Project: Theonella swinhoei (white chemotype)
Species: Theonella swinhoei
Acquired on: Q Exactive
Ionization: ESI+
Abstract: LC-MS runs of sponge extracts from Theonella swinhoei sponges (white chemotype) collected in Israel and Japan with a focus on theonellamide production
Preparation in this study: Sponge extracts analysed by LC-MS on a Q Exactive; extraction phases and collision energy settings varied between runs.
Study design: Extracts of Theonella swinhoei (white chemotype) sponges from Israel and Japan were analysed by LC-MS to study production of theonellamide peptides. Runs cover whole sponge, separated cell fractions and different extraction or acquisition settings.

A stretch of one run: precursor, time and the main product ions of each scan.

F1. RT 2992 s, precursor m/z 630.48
133.086 / 5
149.023 / 9
157.122 / 14
159.138 / 3
175.133 / 29
176.136 / 4
223.063 / 3
227.200 / 100
228.204 / 20
233.175 / 13
264.268 / 53
265.272 / 11
278.284 / 99
279.287 / 22
285.009 / 4
287.005 / 4
299.062 / 4
301.059 / 4
309.276 / 3
355.070 / 4
356.069 / 3
357.066 / 4
376.196 / 3
376.250 / 4
431.256 / 3
432.262 / 10
461.305 / 5
462.308 / 13
463.310 / 4
488.324 / 3
528.392 / 5
572.381 / 5

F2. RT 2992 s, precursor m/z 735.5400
227.200 / 93
228.204 / 10
255.232 / 100
256.235 / 11

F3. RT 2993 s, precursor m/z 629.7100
175.133 / 22
223.064 / 4
227.200 / 82
228.204 / 13
233.174 / 10
264.268 / 50
265.272 / 8
278.284 / 100
279.287 / 20
285.009 / 5
286.010 / 3
296.294 / 3
299.061 / 4
300.062 / 3
307.262 / 4
355.070 / 6
356.072 / 5
357.069 / 5
375.195 / 5
376.252 / 6
431.258 / 21
432.260 / 11
449.304 / 7
450.308 / 3
461.305 / 30
462.308 / 15
463.311 / 4
471.327 / 4
487.321 / 8
488.322 / 5
515.315 / 3
527.387 / 9
528.393 / 6
543.383 / 3
571.379 / 13
572.382 / 11

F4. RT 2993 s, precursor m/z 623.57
133.086 / 5
149.023 / 5
157.122 / 6
175.133 / 16
191.143 / 3
226.253 / 5
227.200 / 5
233.174 / 6
238.253 / 4
255.232 / 6
264.268 / 5
268.263 / 4
270.279 / 96
271.282 / 18
282.279 / 100
283.283 / 21
294.279 / 7
299.061 / 4
307.262 / 4
322.273 / 5
322.311 / 6
338.305 / 9
354.300 / 7
355.069 / 3
409.342 / 5
452.410 / 4
495.266 / 5
504.514 / 20
505.517 / 8
532.508 / 5
565.530 / 4
605.562 / 57
606.565 / 28
607.568 / 6
621.417 / 4
623.572 / 20

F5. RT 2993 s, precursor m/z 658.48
157.122 / 4
173.132 / 7
175.133 / 9
227.200 / 10
228.203 / 3
233.175 / 4
264.268 / 15
276.268 / 8
278.284 / 33
290.284 / 100
357.243 / 2
388.250 / 3

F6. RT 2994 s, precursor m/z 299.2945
55.055 / 17
57.071 / 100
58.074 / 4
67.055 / 9
69.071 / 38
71.086 / 77
72.090 / 4
81.071 / 22
83.050 / 6
83.086 / 38
85.102 / 46
86.105 / 4
89.060 / 30
93.071 / 7
95.086 / 24
97.065 / 9
97.102 / 35
101.060 / 6
103.076 / 8
107.086 / 8
109.102 / 16
111.081 / 8
111.117 / 10
117.091 / 7
121.101 / 11
123.117 / 6
125.096 / 8
131.107 / 6
133.086 / 8
135.117 / 13
139.112 / 9
149.133 / 9
153.127 / 5
163.148 / 5
187.075 / 4
271.263 / 16

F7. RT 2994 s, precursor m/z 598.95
133.086 / 19
135.117 / 5
149.023 / 18
149.132 / 5
157.122 / 48
159.138 / 9
175.133 / 100
176.136 / 10
226.253 / 23
227.200 / 41
227.257 / 5
228.204 / 9
233.175 / 38
234.178 / 5
238.253 / 31
239.256 / 7
251.185 / 6
255.232 / 44
256.235 / 10
257.247 / 20
271.263 / 21
282.278 / 6
285.279 / 11
291.216 / 5
299.062 / 9
299.294 / 10
301.059 / 6
307.263 / 9
309.225 / 6
312.327 / 7
313.274 / 7
342.301 / 9
354.299 / 10
367.268 / 8
579.545 / 19
580.547 / 10

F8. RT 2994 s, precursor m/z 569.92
118.095 / 2
121.102 / 2
123.117 / 2
133.086 / 5
135.117 / 3
149.023 / 6
149.133 / 2
157.122 / 9
159.138 / 3
175.133 / 15
176.136 / 2
227.201 / 56
228.204 / 11
233.175 / 5
240.268 / 2
257.247 / 100
258.251 / 20
264.268 / 4
275.258 / 5
278.284 / 5
284.295 / 3
285.278 / 15
286.280 / 3
309.279 / 12
310.282 / 4
422.803 / 2

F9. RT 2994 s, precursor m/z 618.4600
133.086 / 15
149.023 / 11
157.122 / 48
158.126 / 5
159.138 / 8
171.138 / 3
173.117 / 3
175.133 / 100
176.136 / 9
177.112 / 3
184.074 / 2
199.170 / 2
215.164 / 3
227.201 / 42
233.174 / 38
234.178 / 5
239.107 / 3
251.185 / 6
255.232 / 3
261.222 / 3
264.065 / 6
264.268 / 11
283.263 / 3
291.217 / 7
307.263 / 6
309.227 / 7
309.278 / 3
362.139 / 3
367.269 / 5
447.288 / 5
474.466 / 6
505.332 / 2
517.192 / 3
563.378 / 5
572.538 / 6
618.456 / 11

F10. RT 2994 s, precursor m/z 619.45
133.086 / 18
135.117 / 3
149.024 / 12
157.122 / 47
158.126 / 4
159.138 / 8
165.090 / 3
171.138 / 4
173.059 / 3
173.117 / 7
174.072 / 3
175.133 / 100
176.136 / 10
184.073 / 4
199.170 / 3
227.179 / 3
227.200 / 54
228.204 / 4
233.175 / 41
234.178 / 3
251.185 / 8
255.231 / 11
256.264 / 4
261.222 / 3
264.065 / 4
264.268 / 8
268.263 / 7
282.278 / 7
283.263 / 4
291.215 / 4
294.278 / 3
307.263 / 11
362.138 / 3
367.267 / 4
474.467 / 10
603.545 / 10

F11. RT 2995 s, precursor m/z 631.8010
133.086 / 12
133.101 / 2
135.117 / 4
149.023 / 19
149.133 / 2
157.122 / 27
159.138 / 8
173.117 / 4
175.133 / 59
176.136 / 6
199.169 / 4
227.201 / 22
228.204 / 16
229.207 / 2
233.174 / 25
251.185 / 4
255.232 / 5
264.268 / 94
265.272 / 20
278.284 / 100
279.287 / 28
280.291 / 3
291.217 / 4
307.263 / 6
309.227 / 4
357.067 / 2
362.234 / 5
367.269 / 4
457.260 / 4

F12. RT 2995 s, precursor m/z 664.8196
175.133 / 4
227.200 / 3
264.268 / 44
265.272 / 9
266.284 / 3
278.284 / 100
279.287 / 22
290.284 / 2
292.299 / 5
296.295 / 2
359.028 / 5
376.251 / 4
532.508 / 2

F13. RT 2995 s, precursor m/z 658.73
157.122 / 6
173.132 / 11
175.133 / 13
227.200 / 13
228.204 / 4
233.175 / 6
264.268 / 17
276.269 / 8
278.284 / 29
290.284 / 100
357.243 / 3
388.251 / 3

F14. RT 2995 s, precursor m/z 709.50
149.023 / 10
151.148 / 7
157.122 / 19
159.138 / 5
162.076 / 4
165.164 / 4
173.117 / 3
175.133 / 49
176.136 / 5
180.087 / 11
184.073 / 27
185.077 / 4
207.211 / 3
222.098 / 4
227.201 / 30
228.204 / 6
233.174 / 21
234.178 / 3
255.232 / 3
264.268 / 3
278.284 / 6
282.279 / 6
291.216 / 4
296.294 / 3
299.258 / 14
300.260 / 3
307.262 / 7
313.273 / 14
314.276 / 3
413.267 / 7
537.488 / 100
538.491 / 43
539.493 / 8
672.518 / 4
690.530 / 12
691.526 / 7

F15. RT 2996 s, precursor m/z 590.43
169.026 / 5
173.117 / 5
174.072 / 6
175.133 / 100
176.136 / 10
177.112 / 8
203.092 / 5
227.201 / 15
233.175 / 38
234.178 / 7
238.253 / 14
247.204 / 6
250.253 / 19
251.185 / 6
252.268 / 11
264.268 / 10
291.217 / 9
307.262 / 18
309.226 / 8
309.279 / 8
321.170 / 5
357.352 / 5
362.141 / 7
363.171 / 6
367.226 / 11
367.269 / 5
368.232 / 9
413.266 / 15
414.269 / 5
449.397 / 7
479.279 / 10
502.499 / 7
572.539 / 9
573.536 / 36
574.540 / 11
588.442 / 7

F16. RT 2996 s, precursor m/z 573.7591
121.102 / 3
123.117 / 3
133.086 / 18
149.023 / 13
157.122 / 44
159.138 / 7
171.138 / 7
173.072 / 4
173.117 / 5
175.133 / 100
176.136 / 8
177.112 / 5
182.190 / 7
202.093 / 3
227.200 / 31
228.204 / 15
233.175 / 35
234.178 / 5
250.253 / 6
251.185 / 6
257.247 / 8
258.251 / 10
259.253 / 5
264.065 / 5
283.262 / 8
291.216 / 7
304.098 / 5
309.225 / 3
362.141 / 6
367.228 / 4
367.269 / 5
368.235 / 9
413.267 / 8
426.798 / 6
447.292 / 5
563.376 / 5

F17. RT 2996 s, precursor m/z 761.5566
157.122 / 4
169.990 / 3
175.133 / 11
184.073 / 21
199.169 / 10
225.043 / 3
227.200 / 68
228.204 / 6
229.038 / 3
233.175 / 4
238.253 / 4
252.268 / 3
255.232 / 38
278.284 / 4
283.263 / 14
299.061 / 6
307.263 / 8
313.273 / 3
326.178 / 3
328.284 / 17
329.288 / 3
335.200 / 3
342.300 / 100
343.303 / 3
351.195 / 7
352.193 / 5
353.202 / 4
355.070 / 3
359.029 / 4
365.210 / 5
366.210 / 3
370.204 / 3
573.424 / 3
574.428 / 3
585.427 / 3
591.545 / 4

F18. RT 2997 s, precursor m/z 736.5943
57.034 / 2
57.071 / 3
59.050 / 11
71.086 / 2
87.044 / 2
95.086 / 3
227.200 / 100
228.204 / 15
255.232 / 98
256.235 / 18

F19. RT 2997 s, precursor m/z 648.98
157.122 / 3
175.133 / 7
233.175 / 2
264.268 / 70
265.272 / 14
278.284 / 100
279.287 / 23
280.295 / 3
292.300 / 2
362.236 / 2
376.252 / 2
535.298 / 3
591.360 / 2

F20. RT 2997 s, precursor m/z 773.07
169.990 / 11
173.060 / 7
175.133 / 100
176.136 / 11
184.074 / 57
225.043 / 12
227.201 / 17
229.039 / 9
233.175 / 43
255.231 / 15
278.283 / 7
291.217 / 11
299.061 / 13
307.263 / 31
308.266 / 8
326.179 / 9
340.284 / 16
349.216 / 8
351.193 / 22
352.195 / 14
353.201 / 9
354.300 / 15
361.218 / 8
363.191 / 8
365.209 / 12
367.268 / 7
369.205 / 7
381.421 / 15
383.207 / 10
383.398 / 10
413.265 / 22
414.271 / 9
585.429 / 13
587.442 / 12
597.425 / 10
756.541 / 8

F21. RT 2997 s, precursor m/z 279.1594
57.071 / 16
72.938 / 3
89.940 / 2
90.948 / 6
116.948 / 2
117.946 / 3
118.943 / 41
136.953 / 32
141.000 / 2
148.991 / 2
149.023 / 100
150.027 / 9
158.994 / 2
160.989 / 39
161.992 / 2
177.005 / 4
179.000 / 79
180.003 / 5
197.011 / 2
219.048 / 2

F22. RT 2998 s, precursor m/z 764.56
167.034 / 3
175.133 / 14
184.073 / 18
199.169 / 9
225.043 / 2
227.200 / 39
228.204 / 8
233.175 / 5
238.253 / 3
252.269 / 2
255.232 / 32
256.235 / 7
256.263 / 2
264.269 / 2
278.284 / 5
281.247 / 3
283.263 / 10
284.267 / 3
306.280 / 2
307.261 / 7
309.277 / 2
313.272 / 5
325.273 / 2
328.284 / 13
329.287 / 4
342.300 / 100
343.303 / 28
344.305 / 4
351.194 / 3
352.196 / 3
356.317 / 3
358.196 / 2
410.265 / 2
591.545 / 3
594.482 / 2

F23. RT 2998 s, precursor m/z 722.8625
151.148 / 3
157.122 / 7
165.164 / 2
171.138 / 3
175.133 / 18
184.073 / 5
199.169 / 2
227.200 / 100
228.204 / 61
229.206 / 11
233.174 / 7
255.232 / 95
256.235 / 76
257.238 / 15
278.284 / 5
299.257 / 5
307.262 / 6
313.273 / 14
314.277 / 3
325.273 / 3
327.288 / 3
535.472 / 9
536.477 / 2
537.488 / 12
538.492 / 5
549.487 / 22
550.492 / 11
551.502 / 20
552.507 / 9

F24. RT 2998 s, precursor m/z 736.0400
227.200 / 92
228.204 / 11
255.232 / 100
256.235 / 16
549.486 / 2

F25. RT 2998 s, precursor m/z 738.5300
227.200 / 91
228.204 / 17
229.206 / 2
255.232 / 100
256.235 / 24
257.237 / 3
549.487 / 6
550.490 / 3
551.503 / 3

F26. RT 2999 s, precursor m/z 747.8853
157.122 / 36
159.138 / 8
167.034 / 8
167.056 / 16
175.133 / 100
176.137 / 10
177.113 / 8
184.074 / 96
195.003 / 10
223.063 / 10
225.043 / 18
227.201 / 38
233.175 / 47
255.232 / 10
278.284 / 13
285.009 / 34
286.010 / 19
287.007 / 25
291.216 / 11
299.061 / 40
300.062 / 21
301.059 / 24
307.263 / 32
313.273 / 14
325.273 / 10
328.284 / 10
355.070 / 31
356.070 / 25
357.068 / 34
358.069 / 9
359.028 / 48
360.029 / 40
361.026 / 60
362.027 / 18
413.266 / 10
561.489 / 27

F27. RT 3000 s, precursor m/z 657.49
149.023 / 4
157.122 / 24
158.126 / 3
159.117 / 3
159.138 / 5
173.132 / 96
174.136 / 12
175.133 / 56
176.136 / 7
185.133 / 10
227.200 / 100
228.204 / 19
233.175 / 25
234.178 / 4
251.185 / 3
255.209 / 5
255.232 / 3
264.268 / 2
278.284 / 12
290.284 / 11
291.216 / 5
307.263 / 7
309.227 / 4
328.283 / 3
355.068 / 3
357.242 / 29
358.245 / 8
367.269 / 4
389.250 / 3
432.331 / 3
447.293 / 4
460.362 / 3
505.337 / 5
563.371 / 5
621.419 / 4
639.443 / 3

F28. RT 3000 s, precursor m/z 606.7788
133.086 / 29
149.023 / 10
157.122 / 47
159.138 / 7
169.026 / 17
171.138 / 10
175.075 / 7
175.133 / 100
176.136 / 8
177.112 / 8
191.143 / 8
225.043 / 6
227.200 / 37
233.175 / 36
255.231 / 8
256.263 / 8
264.065 / 7
282.279 / 6
283.263 / 7
285.009 / 10
291.216 / 7
299.061 / 7
307.262 / 11
309.227 / 7
309.278 / 15
355.070 / 8
367.268 / 7
439.204 / 23
440.207 / 7
479.269 / 9
495.265 / 79
496.269 / 29
497.272 / 7
551.329 / 15
552.332 / 8
591.548 / 9

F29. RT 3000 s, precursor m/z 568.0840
121.101 / 4
123.117 / 3
133.086 / 5
135.117 / 4
149.023 / 4
149.133 / 3
157.122 / 10
163.148 / 3
175.133 / 19
212.237 / 3
224.237 / 10
225.240 / 3
227.200 / 100
228.204 / 12
233.174 / 6
238.253 / 7
239.256 / 3
257.247 / 58
258.250 / 6
264.268 / 5
275.258 / 4
278.284 / 7
282.278 / 3
285.278 / 8
309.279 / 31
310.282 / 7
407.816 / 6
422.804 / 4
425.827 / 9
426.828 / 5
443.838 / 3
481.815 / 5
482.820 / 3
490.499 / 4
491.501 / 4
547.520 / 3

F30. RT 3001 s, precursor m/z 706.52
149.023 / 7
157.122 / 5
162.076 / 2
175.133 / 9
180.087 / 4
184.073 / 100
185.077 / 6
222.097 / 2
227.200 / 11
233.174 / 4
255.232 / 3
278.284 / 2
282.279 / 3
296.295 / 3
307.262 / 3
672.521 / 4
690.529 / 10

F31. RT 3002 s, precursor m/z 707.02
149.023 / 9
157.122 / 7
162.076 / 3
175.133 / 17
180.087 / 7
184.073 / 100
185.077 / 7
222.097 / 3
227.200 / 14
233.174 / 6
255.231 / 3
278.283 / 3
282.279 / 4
296.294 / 4
299.257 / 2
307.263 / 3
313.274 / 3
537.488 / 22
672.519 / 5
690.530 / 11
691.531 / 2

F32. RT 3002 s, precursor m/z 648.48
227.201 / 2
233.174 / 4
264.268 / 67
265.272 / 13
278.284 / 100
279.287 / 21
280.292 / 2
292.299 / 3
362.235 / 3
376.252 / 4
535.297 / 3
552.536 / 2
591.361 / 3

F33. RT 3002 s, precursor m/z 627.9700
133.086 / 2
149.023 / 10
157.122 / 7
175.133 / 16
223.063 / 7
225.042 / 5
227.200 / 100
228.204 / 14
233.175 / 6
264.268 / 11
270.279 / 2
278.284 / 30
279.287 / 4
285.009 / 15
286.010 / 4
287.007 / 3
299.061 / 15
300.063 / 5
301.060 / 3
355.069 / 16
356.070 / 6
357.068 / 4
359.028 / 8
360.030 / 3
361.027 / 3
375.195 / 2
376.251 / 2
431.258 / 7
432.262 / 2
449.306 / 2
461.305 / 9
462.310 / 4
527.388 / 4
571.378 / 4
572.382 / 2

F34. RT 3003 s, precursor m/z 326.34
89.060 / 3
98.985 / 100
174.992 / 12
326.341 / 19

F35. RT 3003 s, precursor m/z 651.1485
135.117 / 5
149.023 / 11
157.122 / 37
159.138 / 9
169.026 / 8
171.138 / 12
173.117 / 5
175.075 / 5
175.133 / 100
176.136 / 10
223.064 / 7
225.042 / 6
227.201 / 18
233.175 / 43
234.178 / 5
252.268 / 9
255.232 / 7
264.268 / 98
265.272 / 51
266.278 / 8
278.284 / 79
279.287 / 68
280.294 / 12
282.279 / 5
283.263 / 5
285.010 / 5
291.217 / 8
298.310 / 6
299.060 / 5
307.263 / 8
309.227 / 5
309.277 / 11
359.029 / 5
476.521 / 5
478.535 / 11
505.333 / 5

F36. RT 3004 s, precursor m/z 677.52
157.122 / 3
173.132 / 4
174.136 / 2
175.133 / 7
184.074 / 4
233.175 / 2
264.268 / 17
265.272 / 4
276.269 / 3
278.284 / 100
279.287 / 7
290.284 / 86
291.287 / 20
292.299 / 5
376.252 / 4
388.251 / 3
511.259 / 3
544.509 / 3
545.510 / 2
546.525 / 4

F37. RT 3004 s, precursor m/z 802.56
175.133 / 2
203.143 / 5
219.174 / 100
220.178 / 20
301.141 / 3
413.266 / 11
414.269 / 2

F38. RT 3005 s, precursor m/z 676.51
157.122 / 4
173.132 / 15
174.136 / 3
175.133 / 9
184.073 / 3
233.175 / 3
264.268 / 20
265.272 / 3
276.269 / 2
278.284 / 35
279.288 / 7
290.284 / 100
291.287 / 19
292.299 / 2
357.242 / 5
388.252 / 4
544.510 / 5

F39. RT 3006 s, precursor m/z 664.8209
157.122 / 3
175.133 / 7
227.201 / 4
233.175 / 3
264.268 / 34
265.272 / 7
266.284 / 4
278.284 / 100
279.287 / 32
280.291 / 3
290.284 / 2
292.299 / 3
296.295 / 3
359.028 / 6
376.251 / 3

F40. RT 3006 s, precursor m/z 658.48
173.133 / 16
174.136 / 2
175.133 / 5
227.200 / 5
264.268 / 18
276.268 / 3
278.284 / 12
290.284 / 100
357.242 / 4
388.251 / 3
